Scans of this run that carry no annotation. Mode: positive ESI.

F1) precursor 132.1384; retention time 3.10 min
55.030=8,
58.067=12,
62.933=2,
72.087=10,
73.044=7,
73.093=2,
86.098=50,
100.110=4,
114.132=6,
115.085=19,
132.138=100

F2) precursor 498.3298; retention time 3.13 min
367.282=100,
405.358=11,
422.316=3,
422.370=8,
498.333=14

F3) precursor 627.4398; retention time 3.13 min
59.063=11,
219.181=4,
301.142=4,
367.283=100,
405.355=14,
422.310=4,
422.382=3,
422.401=4,
434.398=3,
445.403=6,
481.298=3,
498.335=46,
610.403=10,
627.432=47

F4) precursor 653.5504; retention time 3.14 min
59.064=10,
219.174=6,
367.283=58,
405.359=8,
434.368=3,
434.396=3,
498.276=4,
498.330=22,
498.375=6,
498.402=3,
610.407=7,
627.352=4,
627.440=100,
653.544=34

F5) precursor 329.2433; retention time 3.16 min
149.023=4,
174.993=3,
205.085=3,
301.140=87,
310.238=3,
313.142=2,
327.078=9,
327.182=3,
327.225=2,
327.291=100,
329.243=72

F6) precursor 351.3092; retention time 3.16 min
99.062=1,
174.991=1,
252.996=1,
277.266=1,
301.142=14,
313.141=1,
327.078=2,
327.288=18,
329.006=1,
329.157=2,
329.196=2,
329.242=26,
333.301=1,
351.309=100

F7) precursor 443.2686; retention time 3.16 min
301.142=8,
323.227=5,
327.218=8,
327.291=11,
329.243=17,
341.236=25,
345.229=4,
351.309=100,
359.247=8,
383.247=7,
443.266=15

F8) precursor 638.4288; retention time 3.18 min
59.063=25,
165.090=40,
219.174=2,
384.182=2,
431.388=100,
597.385=2,
597.414=3,
599.408=4,
599.466=21,
602.358=79,
602.486=10,
607.417=9,
624.443=72,
638.430=48

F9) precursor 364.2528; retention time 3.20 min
57.072=4,
149.025=24,
151.095=7,
255.262=13,
302.145=100,
302.308=24,
323.227=9,
327.290=3,
329.295=29,
341.237=43,
347.309=24,
359.244=11,
359.272=5,
364.254=9

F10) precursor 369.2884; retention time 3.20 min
149.024=5,
151.096=3,
255.260=4,
302.145=44,
302.305=7,
323.223=3,
327.293=3,
329.300=17,
341.240=30,
347.307=11,
359.245=12,
364.258=3,
364.335=6,
369.290=100

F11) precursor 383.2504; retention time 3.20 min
255.259=2,
301.141=5,
302.147=24,
302.308=7,
323.228=16,
329.299=9,
341.237=86,
342.248=3,
347.313=4,
359.248=27,
364.334=2,
369.289=100,
369.388=3,
383.256=25

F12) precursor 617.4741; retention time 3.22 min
281.250=9,
299.259=14,
317.270=11,
337.235=7,
515.312=20,
552.407=19,
559.469=6,
574.381=47,
577.483=11,
579.500=15,
597.507=10,
614.455=8,
614.540=6,
617.475=100

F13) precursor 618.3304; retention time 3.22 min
299.261=4,
317.270=3,
337.238=6,
515.312=5,
552.402=5,
561.489=2,
574.384=12,
577.411=1,
577.480=2,
579.503=5,
597.514=2,
614.414=2,
614.479=3,
618.335=100

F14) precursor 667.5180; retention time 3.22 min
323.226=3,
327.223=4,
337.240=3,
341.236=13,
515.312=2,
552.416=3,
574.386=7,
579.507=3,
607.492=21,
617.183=3,
617.477=39,
618.333=100,
618.479=25,
667.520=33

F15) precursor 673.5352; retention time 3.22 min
327.222=11,
329.245=71,
341.237=24,
345.234=5,
359.252=7,
367.283=11,
574.389=4,
607.501=26,
613.500=4,
617.476=34,
618.332=100,
618.479=24,
667.520=71,
673.537=52

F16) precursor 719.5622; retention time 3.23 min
327.222=6,
329.244=100,
341.240=15,
367.282=15,
413.266=7,
579.506=4,
607.496=18,
617.478=25,
618.326=91,
618.489=22,
631.509=4,
667.524=56,
673.532=53,
719.566=38

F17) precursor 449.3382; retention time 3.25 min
59.063=100,
253.253=6,
327.289=41,
345.301=17,
361.279=6,
367.283=6,
401.218=4,
407.269=6,
421.231=4,
421.361=59,
445.232=7,
445.267=3,
445.368=22,
449.340=66

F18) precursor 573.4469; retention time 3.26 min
295.224=3,
409.401=3,
449.344=4,
487.273=2,
545.382=92,
545.489=2,
546.378=100,
573.445=86

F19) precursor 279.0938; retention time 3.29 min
121.029=8,
149.023=100,
205.086=16

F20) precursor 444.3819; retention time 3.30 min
59.063=68,
149.023=87,
203.130=6,
205.085=5,
279.156=9,
341.241=6,
342.241=14,
381.374=11,
415.203=8,
415.226=21,
415.273=100,
415.355=18,
427.383=9,
444.381=84

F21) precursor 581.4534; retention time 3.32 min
59.062=33,
301.137=24,
302.143=34,
303.147=27,
307.113=29,
363.172=69,
415.275=27,
419.235=47,
444.344=23,
444.382=38,
475.303=89,
492.342=56,
492.404=62,
581.454=100

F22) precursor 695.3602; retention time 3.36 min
59.062=5,
353.187=4,
525.196=3,
581.271=11,
637.322=100,
654.342=16

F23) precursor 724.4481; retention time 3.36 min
88.113=8,
353.189=2,
580.538=5,
581.277=8,
637.324=86,
654.340=11,
695.379=100,
724.439=96

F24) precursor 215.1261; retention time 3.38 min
113.952=5,
123.083=4,
131.083=8,
131.961=12,
149.971=22,
154.977=7,
167.982=4,
172.989=19,
173.092=4,
173.128=11,
192.017=4,
198.131=3,
198.144=3,
215.125=100

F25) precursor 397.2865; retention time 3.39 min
59.062=10,
149.972=9,
172.988=16,
173.043=20,
173.128=11,
191.051=7,
198.131=8,
215.086=7,
215.127=100,
285.171=7,
303.182=6,
365.304=6,
379.360=7,
397.291=99

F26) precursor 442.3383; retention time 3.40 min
59.052=14,
117.091=5,
175.132=23,
215.125=5,
233.175=12,
327.289=4,
393.338=5,
397.211=12,
397.267=15,
397.299=33,
397.381=5,
415.303=7,
425.313=94,
442.338=100

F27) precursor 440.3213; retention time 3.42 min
59.063=4,
87.044=3,
115.079=2,
161.094=6,
198.992=4,
203.109=2,
203.132=5,
221.113=3,
233.173=3,
294.198=7,
425.252=7,
425.327=100,
440.317=14

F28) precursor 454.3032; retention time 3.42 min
101.060=5,
161.097=5,
203.125=4,
221.117=5,
294.205=5,
301.132=6,
405.367=5,
413.266=92,
423.249=5,
425.322=100,
440.279=17,
440.313=27,
440.431=5,
454.309=14

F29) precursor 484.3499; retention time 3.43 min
101.059=8,
301.138=7,
413.267=100,
423.373=7,
425.321=54,
440.282=12,
440.322=13,
454.281=10,
454.322=10,
458.398=8,
463.402=11,
467.320=13,
480.411=22,
484.350=23

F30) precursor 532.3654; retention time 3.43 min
59.063=20,
119.085=45,
120.085=17,
301.146=14,
413.265=100,
425.192=18,
425.333=38,
440.298=28,
454.297=36,
458.348=15,
467.324=15,
480.407=17,
484.301=17,
484.346=54

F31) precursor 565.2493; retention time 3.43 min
251.197=37,
279.233=27,
413.266=89,
425.323=78,
440.320=24,
454.296=19,
484.341=50,
531.276=100,
531.438=73,
532.276=52,
532.351=28,
548.396=26,
548.469=42,
565.241=30

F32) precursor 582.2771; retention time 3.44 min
223.054=12,
251.203=12,
279.234=12,
413.255=17,
425.327=12,
453.130=15,
454.304=11,
509.187=28,
531.271=30,
531.298=10,
531.449=12,
548.475=16,
565.244=100,
582.283=29

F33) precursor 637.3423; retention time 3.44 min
223.050=14,
279.113=9,
425.318=14,
453.115=9,
509.181=20,
531.279=19,
532.286=10,
532.364=10,
548.467=11,
565.247=100,
582.289=9,
582.396=9,
582.494=11,
637.346=16

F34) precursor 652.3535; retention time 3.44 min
223.050=13,
413.272=22,
484.324=14,
509.189=34,
531.270=10,
532.282=17,
532.372=11,
565.250=100,
581.240=14,
637.307=28,
637.347=30,
637.407=10,
637.439=13,
652.356=30

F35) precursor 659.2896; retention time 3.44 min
413.277=13,
425.324=22,
509.178=29,
532.376=17,
548.457=22,
565.252=100,
581.244=14,
637.310=60,
637.339=32,
637.403=16,
652.328=18,
652.354=27,
652.403=17,
652.478=22

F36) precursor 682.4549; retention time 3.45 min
413.262=19,
425.324=20,
509.178=18,
509.199=22,
531.444=19,
565.248=100,
637.293=24,
637.319=48,
637.411=25,
637.494=25,
652.350=22,
659.294=100,
665.368=20,
682.458=30

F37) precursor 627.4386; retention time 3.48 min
59.063=4,
177.105=4,
283.186=4,
301.132=5,
413.267=100,
429.316=6,
468.193=5,
468.280=5,
468.328=8,
468.357=8,
468.397=11,
623.294=18,
623.340=4,
623.475=8

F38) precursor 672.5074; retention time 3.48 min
283.175=5,
394.299=6,
413.269=100,
429.232=6,
436.349=8,
468.311=5,
468.380=16,
623.300=39,
623.331=6,
623.397=8,
623.434=6,
627.403=7,
627.431=8,
627.471=31

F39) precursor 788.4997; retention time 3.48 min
184.073=4,
301.141=31,
413.267=100,
623.371=2,
623.458=2,
627.453=6,
672.488=4,
672.524=3,
691.411=11,
691.440=7

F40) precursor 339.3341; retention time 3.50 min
59.062=22,
60.067=11,
61.084=4,
146.063=18,
149.021=6,
173.116=8,
179.174=5,
271.183=3,
289.197=7,
307.184=5,
307.212=8,
324.197=6,
324.234=100,
324.322=19

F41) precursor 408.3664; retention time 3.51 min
57.072=2,
71.087=4,
113.132=3,
149.022=100,
167.033=14,
195.123=7,
279.093=4,
279.160=6,
324.237=13,
339.217=2,
339.340=11,
366.263=18,
391.281=27,
408.366=3

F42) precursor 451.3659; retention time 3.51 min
59.062=15,
60.064=3,
149.022=100,
167.033=13,
195.121=5,
279.094=3,
279.160=7,
324.239=10,
339.341=7,
366.263=15,
391.284=29,
391.342=4,
408.301=6,
451.365=3

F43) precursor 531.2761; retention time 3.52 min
119.084=100,
133.065=24,
149.022=17,
307.114=13,
339.338=14,
363.176=16,
366.259=14,
391.282=36,
397.201=12,
475.299=20,
478.389=94,
478.426=11,
492.403=26,
531.278=56

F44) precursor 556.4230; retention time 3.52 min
119.085=16,
133.064=14,
177.092=18,
251.085=12,
363.172=26,
391.289=25,
419.231=16,
451.346=12,
475.304=31,
478.390=100,
492.320=13,
492.411=19,
531.276=91,
531.431=18

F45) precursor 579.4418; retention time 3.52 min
177.092=7,
251.085=8,
301.140=100,
307.116=9,
391.283=13,
419.242=7,
475.307=7,
478.391=43,
492.407=13,
531.275=38,
556.369=17,
556.428=32,
561.496=7,
579.437=18

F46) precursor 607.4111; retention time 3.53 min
301.142=100,
478.391=40,
492.393=11,
531.286=19,
531.438=13,
556.431=20,
561.500=11,
579.310=10,
579.387=10,
579.431=14,
579.459=15,
579.496=17,
589.327=93,
589.447=21

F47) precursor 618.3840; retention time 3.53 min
301.142=100,
478.387=40,
492.406=28,
531.263=28,
556.431=30,
579.292=17,
579.443=59,
589.312=24,
589.332=52,
589.364=16,
607.250=16,
607.413=55,
607.502=19,
618.388=20

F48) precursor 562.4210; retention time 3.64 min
165.092=3,
181.026=2,
298.313=8,
301.142=5,
411.950=2,
413.267=100,
423.337=13,
447.280=5,
464.308=3,
464.377=3,
562.425=22

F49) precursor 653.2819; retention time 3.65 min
298.304=7,
301.141=5,
413.263=100,
423.337=14,
447.289=7,
464.335=3,
464.371=3,
541.161=3,
562.419=36,
562.476=4,
597.210=6,
597.251=3,
636.306=3,
636.323=4

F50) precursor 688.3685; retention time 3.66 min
149.022=28,
167.034=8,
205.085=9,
279.159=31,
391.284=82,
392.288=5,
413.264=6,
541.157=9,
597.217=26,
653.282=100,
670.313=17,
686.459=8,
686.514=6,
688.374=12

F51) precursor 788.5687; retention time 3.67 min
184.072=79,
279.159=22,
391.284=67,
392.291=8,
393.291=8,
597.218=31,
653.281=100,
670.317=13,
671.349=15,
686.472=10,
686.526=10,
688.369=26,
688.473=10,
688.511=22

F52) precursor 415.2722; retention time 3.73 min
119.086=8,
177.127=4,
185.134=3,
365.332=3,
383.334=19,
395.219=3,
395.247=3,
395.305=5,
395.374=4,
395.390=4,
401.211=10,
401.228=3,
401.344=100,
415.274=60

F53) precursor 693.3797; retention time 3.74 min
59.064=13,
302.145=16,
395.390=32,
401.341=31,
413.262=12,
414.270=30,
415.269=67,
523.207=24,
579.261=29,
635.331=100,
635.398=17,
635.441=28,
635.549=12,
693.386=86

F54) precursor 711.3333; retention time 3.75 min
301.140=14,
395.389=21,
401.346=12,
413.270=21,
414.271=39,
415.273=57,
523.207=12,
579.264=13,
635.329=81,
635.453=17,
635.509=12,
693.391=100,
693.454=13,
711.335=33

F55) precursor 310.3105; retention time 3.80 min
57.074=5,
59.051=10,
72.083=6,
101.057=18,
196.016=6,
209.095=6,
219.030=6,
261.103=5,
261.117=8,
261.134=7,
265.185=5,
293.162=9,
293.190=43,
310.311=100

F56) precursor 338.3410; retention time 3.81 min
59.062=100,
60.065=16,
60.082=13,
101.061=12,
149.021=8,
256.265=8,
261.119=8,
293.194=28,
307.212=9,
310.311=80,
321.312=10,
324.235=12,
324.326=81,
338.345=65

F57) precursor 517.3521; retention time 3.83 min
327.205=11,
338.347=4,
379.359=7,
389.329=4,
407.343=4,
421.365=16,
449.370=4,
467.376=9,
477.365=6,
478.389=100,
495.369=10,
512.342=18,
512.404=37,
517.349=56

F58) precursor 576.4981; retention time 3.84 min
279.230=46,
421.363=7,
477.353=5,
478.389=36,
495.371=8,
512.419=7,
517.354=44,
517.432=6,
523.445=6,
541.463=14,
553.268=6,
553.422=43,
559.472=100,
576.494=68

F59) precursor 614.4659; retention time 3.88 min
177.090=20,
281.248=4,
299.256=7,
317.270=4,
335.124=4,
336.126=4,
429.241=45,
429.315=7,
429.369=6,
439.345=5,
467.375=6,
579.493=5,
597.510=6,
614.463=100

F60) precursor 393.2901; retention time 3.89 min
57.072=3,
71.086=5,
149.022=100,
150.026=91,
151.028=54,
167.034=13,
168.036=13,
169.038=11,
239.239=3,
280.159=6,
281.166=7,
294.201=3,
311.301=13,
393.295=64

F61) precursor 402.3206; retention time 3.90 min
149.023=70,
150.026=67,
151.027=42,
167.034=12,
168.036=9,
169.039=9,
280.162=4,
281.162=7,
311.295=11,
385.299=6,
385.323=6,
393.232=3,
393.297=100,
402.321=32

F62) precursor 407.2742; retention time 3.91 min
129.103=10,
149.022=19,
150.025=21,
151.027=13,
168.038=9,
169.041=10,
281.169=14,
301.146=13,
311.297=12,
385.304=21,
393.291=100,
402.226=28,
402.323=99,
402.395=16

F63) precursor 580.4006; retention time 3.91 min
119.084=44,
184.072=26,
301.140=94,
302.145=100,
385.323=9,
393.294=47,
402.323=30,
402.380=9,
407.280=60,
407.323=31,
407.376=12,
562.480=11,
562.503=13,
563.375=73

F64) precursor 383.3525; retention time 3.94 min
59.062=3,
301.140=26,
312.327=100

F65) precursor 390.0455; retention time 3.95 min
301.142=30,
312.326=25,
383.140=2,
383.205=3,
383.241=2,
383.275=5,
383.330=100

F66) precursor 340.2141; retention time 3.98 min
128.053=25,
135.117=3,
142.120=3,
149.130=2,
160.026=2,
162.042=3,
219.212=2,
256.263=3,
303.305=12,
321.316=16,
338.219=11,
338.342=100,
340.213=41

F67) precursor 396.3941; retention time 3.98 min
59.062=22,
101.059=9,
128.053=13,
163.145=4,
256.260=4,
303.313=5,
321.318=18,
338.248=4,
338.342=100,
340.210=49,
340.333=5,
340.352=9,
340.395=4,
396.394=6

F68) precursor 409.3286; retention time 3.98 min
149.023=100,
150.027=40,
167.033=10,
280.163=8,
303.304=8,
321.315=19,
338.220=7,
338.343=97,
340.214=48,
340.349=6,
379.229=6,
392.287=46,
396.261=35,
409.331=67

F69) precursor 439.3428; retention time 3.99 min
149.024=9,
150.026=5,
156.139=3,
174.148=10,
297.279=20,
321.319=3,
338.211=3,
338.345=17,
340.217=7,
392.287=9,
409.333=19,
430.229=3,
430.247=4,
430.389=100

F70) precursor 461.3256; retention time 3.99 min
297.279=24,
315.301=12,
333.315=27,
338.341=19,
340.216=12,
351.324=32,
361.315=10,
392.290=17,
409.327=22,
415.269=11,
430.387=100,
439.342=83,
456.368=20,
461.319=21

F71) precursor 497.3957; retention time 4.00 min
59.062=50,
333.307=24,
351.325=37,
421.337=33,
430.394=100,
439.338=74,
456.365=31,
461.316=31,
461.410=23,
467.328=36,
484.325=28,
484.350=66,
484.434=52,
484.455=33

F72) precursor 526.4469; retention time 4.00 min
88.113=44,
333.311=14,
338.349=17,
430.394=100,
439.336=34,
456.372=16,
461.330=25,
467.319=13,
484.346=24,
484.363=14,
484.436=22,
497.318=22,
497.411=17,
497.440=13

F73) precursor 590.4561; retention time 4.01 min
165.091=5,
184.073=4,
191.105=12,
211.097=4,
235.094=4,
253.104=8,
271.119=14,
430.389=6,
461.403=4,
484.351=3,
523.402=26,
526.431=4,
540.429=41,
590.458=100

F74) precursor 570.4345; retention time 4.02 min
133.065=9,
133.080=7,
177.041=6,
177.090=98,
261.130=17,
371.200=8,
489.451=7,
489.488=8,
517.448=6,
517.465=17,
535.478=25,
553.481=7,
553.500=10,
570.430=100

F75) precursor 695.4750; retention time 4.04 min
219.174=19,
279.233=10,
523.450=2,
541.460=3,
559.473=33,
576.500=24,
580.539=20,
581.454=100,
678.456=4,
695.478=13

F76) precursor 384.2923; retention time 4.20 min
59.052=44,
117.094=16,
175.133=25,
233.184=12,
251.190=19,
270.288=16,
302.146=18,
335.199=12,
352.180=19,
352.240=14,
352.274=18,
352.356=39,
367.262=100,
367.291=17

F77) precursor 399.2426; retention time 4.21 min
59.061=15,
175.132=21,
199.074=7,
233.176=16,
302.145=18,
352.202=11,
352.242=25,
352.294=11,
352.354=19,
367.275=100,
367.352=16,
384.304=14,
384.332=63,
399.240=31

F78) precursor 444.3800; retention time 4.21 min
156.137=4,
174.148=14,
297.279=10,
367.274=6,
384.320=3,
384.346=3,
395.271=3,
395.352=3,
399.256=3,
399.325=2,
412.291=6,
427.384=2,
430.261=3,
430.389=100

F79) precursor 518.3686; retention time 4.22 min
156.138=4,
159.065=10,
174.147=10,
297.277=10,
367.271=5,
381.298=5,
384.332=5,
395.268=6,
412.296=6,
430.237=4,
430.387=100,
444.254=4,
444.399=3,
518.372=7

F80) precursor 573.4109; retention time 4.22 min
59.064=9,
159.063=8,
297.281=12,
367.268=8,
381.306=25,
384.327=8,
395.262=6,
412.305=8,
430.389=100,
518.345=10,
518.369=13,
537.394=6,
537.469=17,
573.418=18

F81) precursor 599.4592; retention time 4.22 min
297.286=10,
381.295=9,
412.294=8,
427.382=7,
430.230=11,
430.390=100,
441.323=10,
518.348=7,
537.412=10,
573.404=17,
573.436=15,
573.466=9,
573.490=9,
599.462=16

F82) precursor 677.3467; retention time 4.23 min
59.062=61,
297.280=14,
381.301=15,
430.393=97,
537.353=21,
537.462=11,
573.384=11,
573.415=18,
573.461=24,
573.491=11,
599.419=14,
599.463=56,
617.182=11,
677.345=100

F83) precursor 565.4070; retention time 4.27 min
133.100=3,
283.205=4,
301.140=4,
361.254=3,
413.264=100,
419.388=2,
427.296=4,
437.399=2,
454.302=21,
454.373=2,
565.405=51

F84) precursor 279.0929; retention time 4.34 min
121.029=8,
149.023=100,
205.086=17

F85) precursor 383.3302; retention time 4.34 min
59.065=3,
149.023=72,
205.084=3,
295.183=2,
301.139=11,
301.156=3,
312.327=100,
383.333=46

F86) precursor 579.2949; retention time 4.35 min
149.024=23,
279.160=3,
301.142=100,
312.325=92,
324.340=2,
383.258=6,
383.332=69,
526.466=3,
543.476=5,
544.507=3,
561.492=8,
562.491=13

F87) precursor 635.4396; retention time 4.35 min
301.140=100,
312.325=46,
383.332=45,
543.465=6,
559.470=10,
561.479=12,
562.487=6,
577.385=13,
579.294=8,
579.445=14,
579.467=7,
579.486=8,
579.525=12,
635.435=17

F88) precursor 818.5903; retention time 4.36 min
184.073=18,
613.482=10,
737.472=13,
756.554=64,
774.569=36,
778.537=20,
796.548=100,
818.585=53

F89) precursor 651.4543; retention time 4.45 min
130.024=6,
184.072=100,
185.075=7,
198.087=55,
219.174=42,
220.081=19,
261.112=11,
301.145=7,
324.326=17,
416.253=42,
523.403=13,
540.427=31,
633.513=6,
634.411=9

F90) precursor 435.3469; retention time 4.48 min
125.057=4,
153.052=6,
267.156=2,
301.140=100,
319.226=2,
323.226=2,
337.234=6,
354.270=3,
365.273=3,
379.280=2,
396.262=14,
396.397=11,
417.337=4,
435.348=37

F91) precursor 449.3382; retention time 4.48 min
59.062=100,
153.055=3,
267.163=2,
301.141=32,
337.228=4,
396.260=3,
396.389=3,
435.346=16,
435.407=3,
449.338=36

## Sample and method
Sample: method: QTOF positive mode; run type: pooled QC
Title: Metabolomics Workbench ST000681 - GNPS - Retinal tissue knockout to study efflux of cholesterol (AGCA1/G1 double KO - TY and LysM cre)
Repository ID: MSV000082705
